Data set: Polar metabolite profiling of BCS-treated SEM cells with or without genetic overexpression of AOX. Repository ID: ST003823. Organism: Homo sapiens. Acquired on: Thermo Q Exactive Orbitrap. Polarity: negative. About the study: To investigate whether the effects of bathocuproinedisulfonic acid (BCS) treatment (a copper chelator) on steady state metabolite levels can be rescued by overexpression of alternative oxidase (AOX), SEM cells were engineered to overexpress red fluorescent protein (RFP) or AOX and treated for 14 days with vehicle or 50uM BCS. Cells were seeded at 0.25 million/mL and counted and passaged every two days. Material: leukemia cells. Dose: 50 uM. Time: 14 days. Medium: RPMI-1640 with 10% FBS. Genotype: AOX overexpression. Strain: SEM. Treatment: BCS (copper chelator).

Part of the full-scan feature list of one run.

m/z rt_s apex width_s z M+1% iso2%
140.982 266 1.1e7 37 - - -
230.981 266 5.1e6 11 - - -
106.996 266 2.7e6 6 - - -
111.994 266 2.0e6 29 - - -
139.023 266 1.5e6 25 - - -
108.003 266 1.4e6 13 - - -
107.991 267 5.2e6 86 - - -
262.982 267 1.6e6 7 - - -
232.985 269 2.6e6 6 - - -
88.106 269 1.5e6 25 - - -
140.982 270 1.2e7 12 - - -
257.999 270 4.8e6 32 - - -
138.980 270 1.6e6 12 - - -
198.990 272 1.1e7 105 - - -
398.966 272 3.4e6 48 - - -
175.485 272 1.6e6 9 - - -
395.035 273 3.2e6 12 - - -
258.095 273 2.8e6 3 - - -
229.016 273 2.1e6 4 - - -
257.864 273 1.7e6 8 - - -
108.003 273 1.7e6 12 - - -
126.968 275 5.0e6 15 - - -
87.996 275 3.5e6 12 - - -
257.959 276 5.0e6 9 - - -
134.007 276 2.7e6 6 - - -
259.970 276 2.6e6 6 - - -
138.991 276 2.2e6 12 - - -
155.976 276 1.8e6 13 - - -
106.996 278 3.0e6 7 - - -
184.022 278 1.5e6 28 - - -
170.991 278 1.4e6 10 - - -
94.996 279 4.1e6 23 - - -
124.987 279 2.7e6 32 - - -
138.980 279 1.6e6 6 - - -
227.005 280 1.3e7 108 - - -
257.873 280 4.4e6 6 - - -
214.987 280 3.0e6 91 - - -
174.002 280 2.5e6 16 - - -
206.990 280 2.0e6 7 - - -
352.980 280 1.5e6 13 - - -
258.017 282 2.3e6 12 - - -
307.022 282 1.7e6 10 - - -
232.973 282 1.9e7 103 - - -
151.981 282 6.0e6 57 - - -
152.983 282 2.0e6 7 - - -
138.968 282 1.8e6 73 - - -
197.480 282 1.6e6 10 - - -
230.981 283 5.3e6 7 - - -
212.017 283 2.2e6 23 - - -
335.016 283 1.6e6 6 - - -
199.991 283 1.5e6 6 - - -
110.991 285 2.8e7 16 - - -
138.002 285 2.3e6 45 - - -
258.998 285 1.7e6 7 - - -
259.963 285 1.6e6 10 - - -
257.959 286 5.2e6 4 - - -
394.944 286 1.6e7 15 - - -
87.996 286 4.1e6 6 - - -
88.107 286 1.6e6 16 - - -
258.095 288 3.7e6 3 - - -
200.013 288 1.5e6 19 - - -
258.003 289 4.8e6 42 - - -
394.760 289 3.1e6 3 - - -
257.970 289 1.2e7 72 - - -
257.873 289 4.0e6 3 - - -
106.996 289 2.6e6 10 - - -
202.987 289 2.0e6 21 - - -
189.992 289 1.8e6 28 - - -
173.006 289 1.8e6 19 - - -
197.977 289 1.7e6 13 - - -
205.986 291 1.4e7 104 - - -
154.985 291 9.5e6 113 - - -
199.982 291 7.2e6 104 - - -
203.995 291 6.6e6 103 - - -
257.999 291 5.9e6 67 - - -
258.089 291 5.0e6 3 - - -
395.169 291 4.0e6 3 - - -
111.994 291 2.2e6 25 - - -
241.973 291 1.7e6 5 - - -
188.984 291 1.4e6 12 - - -
258.984 292 2.9e8 108 - - -
197.986 292 1.4e8 110 - - -
169.992 292 1.3e8 111 - - -
139.989 292 1.9e7 56 - - -
233.981 292 1.4e7 104 1 15 -
153.992 292 1.3e7 116 - - -
168.984 292 8.0e6 125 - - -
216.978 292 5.0e6 101 - - -
155.976 292 1.6e6 4 - - -
206.990 292 1.4e6 7 - - -
229.986 294 1.9e8 105 - - -
256.973 294 4.6e6 5 - - -
228.997 294 1.6e6 9 - - -
259.984 295 2.2e8 107 - - -
258.010 295 6.4e6 49 - - -
258.099 295 1.6e6 9 - - -
87.885 295 1.6e7 48 - - -
196.979 295 1.5e7 108 - - -
175.010 295 3.5e6 44 - - -
184.022 295 1.6e6 13 - - -
